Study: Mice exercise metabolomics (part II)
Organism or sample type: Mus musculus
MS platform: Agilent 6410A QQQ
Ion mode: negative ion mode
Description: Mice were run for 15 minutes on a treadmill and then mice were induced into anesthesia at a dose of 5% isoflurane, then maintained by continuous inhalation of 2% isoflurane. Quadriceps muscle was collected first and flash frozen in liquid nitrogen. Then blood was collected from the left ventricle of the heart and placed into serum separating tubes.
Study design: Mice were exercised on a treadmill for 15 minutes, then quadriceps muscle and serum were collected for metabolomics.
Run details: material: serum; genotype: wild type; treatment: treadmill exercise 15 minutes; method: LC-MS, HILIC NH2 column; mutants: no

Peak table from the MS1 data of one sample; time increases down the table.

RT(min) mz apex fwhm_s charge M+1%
0.20 225.087 8.5e2 8 - -
0.22 199.808 1.1e3 7 - -
0.33 325.022 1.6e3 33 - -
0.37 262.065 8.2e2 16 - -
0.40 195.033 8.5e2 7 - -
0.42 263.054 1.5e3 14 - -
0.42 235.185 1.2e3 12 - -
0.42 230.988 1.1e3 32 - -
0.42 225.086 8.2e2 6 - -
0.43 210.932 3.6e3 15 - -
0.43 209.935 9.5e2 15 - -
0.45 208.072 2.0e3 19 - -
0.45 339.035 1.3e3 14 - -
0.45 121.031 8.4e2 33 - -
0.48 176.046 2.6e3 27 - -
0.48 330.920 1.2e3 28 - -
0.50 209.070 1.0e3 21 - -
0.50 327.022 8.5e2 14 - -
0.53 193.056 2.1e3 30 - -
0.53 115.077 1.4e3 33 - -
0.53 199.808 1.3e3 8 - -
0.55 194.910 1.4e3 6 - -
0.57 209.067 1.0e3 18 - -
0.58 171.139 1.8e3 15 - -
0.60 227.201 1.1e3 11 - -
0.60 326.028 8.2e2 4 - -
0.62 227.206 1.3e3 9 - -
0.67 283.275 3.2e3 5 - -
0.67 134.906 2.0e3 5 - -
0.67 417.082 1.7e3 9 1 36
0.68 157.133 2.4e3 5 - -
0.68 258.932 1.9e3 5 - -
0.68 193.065 1.9e3 5 - -
0.68 115.086 1.5e3 5 - -
0.68 263.065 1.4e3 5 - -
0.68 119.030 1.4e3 5 - -
0.68 197.818 1.3e3 5 - -
0.70 312.919 1.4e3 5 - -
0.70 59.022 1.3e3 5 - -
0.70 345.099 1.2e3 5 - -
0.77 997.016 1.6e3 43 - -
0.77 256.237 1.3e3 7 - -
0.80 227.204 1.3e3 24 - -
0.80 284.270 8.7e2 22 - -
0.82 234.924 9.6e2 19 - -
0.85 193.056 2.8e3 65 - -
0.85 199.173 1.1e3 33 - -
0.85 235.184 8.8e2 7 - -
0.87 285.103 3.8e3 34 - -
0.87 157.125 2.9e3 34 - -
0.87 250.044 8.7e2 26 - -
0.90 286.914 3.7e3 46 - -
0.90 241.217 8.8e2 14 - -
0.92 210.933 3.9e3 31 1 11
0.92 134.896 2.2e3 34 - -
0.92 209.936 1.2e3 46 - -
0.93 280.988 9.1e2 12 - -
0.95 258.923 2.2e3 49 - -
0.97 261.059 3.9e3 34 - -
0.97 171.141 2.1e3 34 - -
0.98 154.949 2.7e3 52 - -
0.98 208.071 2.3e3 7 - -
0.98 180.992 1.1e3 19 - -
1.02 329.095 1.2e3 12 - -
1.02 209.070 1.2e3 28 - -
1.03 325.022 1.6e3 44 - -
1.05 271.088 1.1e3 38 - -
1.08 345.091 1.3e3 47 - -
1.08 124.010 9.2e2 42 - -
1.08 235.185 9.1e2 32 - -
1.10 199.807 1.0e3 40 - -
1.12 195.813 1.9e3 39 - -
1.12 230.990 1.1e3 41 - -
1.12 276.050 8.6e2 17 - -
1.13 121.031 1.1e3 14 - -
1.15 417.074 1.6e3 43 - -
1.17 210.935 3.6e3 31 - -
1.20 258.926 2.4e3 10 - -
1.20 336.900 9.1e2 42 - -
1.22 263.056 1.8e3 33 - -
1.22 250.040 9.8e2 10 - -
1.23 330.082 8.5e2 18 - -
1.25 274.054 2.0e3 43 - -
1.28 209.071 1.1e3 28 - -
1.28 233.927 9.2e2 32 - -
1.30 176.047 2.8e3 56 - -
1.32 208.073 2.3e3 44 - -
1.32 141.018 1.5e3 54 - -
1.35 314.907 8.3e2 15 - -
1.37 248.045 2.0e3 49 - -
1.38 312.910 1.4e3 46 - -
1.38 329.094 1.0e3 28 - -
1.40 210.934 3.6e3 9 - -
1.40 288.911 1.8e3 46 - -
1.40 263.058 1.6e3 19 - -
1.40 339.037 1.5e3 45 - -
1.43 194.908 1.5e3 47 - -
1.43 271.087 1.0e3 36 - -
1.47 180.993 9.2e2 35 - -
1.47 225.085 8.9e2 44 - -
1.47 241.218 8.6e2 41 - -
1.48 197.810 2.0e3 54 - -
1.48 134.896 1.9e3 15 - -
1.48 177.043 1.2e3 57 - -
1.50 263.055 1.4e3 13 - -
1.50 230.988 1.1e3 20 - -
1.52 280.990 9.0e2 31 - -
1.53 285.102 3.7e3 31 - -
1.53 199.171 1.4e3 21 - -
1.53 130.995 1.3e3 13 - -
1.53 659.499 8.8e2 7 - -
1.55 629.493 3.6e3 9 1 38
1.55 656.547 1.2e3 11 - -
1.55 623.322 8.3e2 9 - -
1.57 680.565 2.5e3 6 - -
1.57 309.223 2.4e3 7 - -
1.57 621.319 1.8e3 8 - -
1.57 327.231 1.4e3 10 - -
1.57 697.505 1.4e3 10 - -
1.57 773.541 8.9e2 11 - -
1.57 330.978 8.5e2 25 - -
1.58 610.543 3.8e3 6 1 43
1.58 727.548 3.7e3 9 1 37
1.58 682.589 3.5e3 8 - -
1.58 599.501 3.1e3 9 - -
1.58 281.250 2.8e3 10 1 26
1.58 171.140 2.4e3 27 - -
1.58 684.591 2.3e3 8 1 58
1.58 683.571 2.1e3 11 - -
1.58 723.518 2.1e3 5 1 65
1.58 586.497 1.6e3 8 1 51
1.58 649.500 1.5e3 9 - -
1.58 614.527 1.4e3 8 - -
1.58 279.233 1.4e3 9 - -
1.58 327.236 1.3e3 7 - -
1.58 562.522 1.3e3 7 - -
1.58 121.031 1.3e3 27 - -
1.58 671.502 1.2e3 7 - -
1.58 536.505 1.1e3 6 - -
1.58 605.489 1.1e3 7 - -
1.58 388.821 1.0e3 12 - -
1.58 711.532 9.9e2 7 - -
1.58 669.523 9.1e2 7 - -
1.58 670.580 8.4e2 9 - -
1.58 352.856 8.3e2 13 - -
1.60 622.542 3.4e3 7 1 64
1.60 596.528 3.0e3 7 - -
1.60 706.632 2.3e3 7 - -
1.60 685.519 1.8e3 10 - -
1.60 597.524 1.4e3 6 - -
1.60 390.818 8.3e2 6 - -
1.62 403.314 1.5e3 5 - -
1.62 723.340 1.1e3 5 - -
1.62 638.563 9.4e2 5 - -
1.62 445.363 8.9e2 6 - -
1.62 239.060 8.8e2 9 - -
1.63 402.315 2.4e3 7 - -
1.63 415.307 2.2e3 7 - -
1.63 352.323 1.9e3 7 - -
1.63 129.093 1.3e3 16 - -
1.63 398.334 1.2e3 7 - -
1.63 334.311 9.4e2 7 - -
1.65 350.307 3.3e3 8 1 36
1.65 410.328 3.0e3 7 - -
1.65 461.291 2.7e3 9 1 27
1.65 308.297 9.1e2 6 - -
1.65 463.305 9.0e2 7 - -
1.67 412.346 3.9e3 11 - -
1.67 900.513 2.1e3 32 1 71
1.67 854.565 2.0e3 6 1 80
1.67 824.549 1.9e3 16 1 52
1.67 115.078 1.8e3 64 - -
1.67 428.350 1.4e3 9 - -
1.67 834.552 1.1e3 6 - -
1.67 914.466 1.0e3 11 - -
1.67 914.564 8.9e2 7 - -
1.68 898.496 2.4e3 24 1 52
1.68 388.297 1.9e3 7 - -
1.68 365.250 1.8e3 6 - -
1.68 872.589 1.5e3 7 - -
1.68 395.280 1.3e3 9 - -
1.68 886.557 1.2e3 8 - -
1.68 386.287 1.0e3 9 - -
1.70 822.573 2.9e3 6 - -
1.70 788.538 2.6e3 9 - -
1.70 876.574 2.5e3 4 - -
1.70 778.553 2.3e3 5 - -
1.70 445.190 2.3e3 4 - -
1.70 828.558 2.1e3 5 - -
1.70 744.552 1.8e3 7 - -
1.70 776.547 1.6e3 8 - -
1.70 813.525 1.5e3 8 - -
1.70 834.562 1.4e3 8 - -
1.70 746.490 1.4e3 8 - -
1.70 912.569 9.2e2 7 - -
1.70 800.545 8.2e2 5 - -
1.72 830.575 9.2e2 6 - -
1.72 697.477 8.9e2 6 1 50
1.73 661.372 1.1e3 13 - -
1.75 602.309 3.4e3 11 1 38
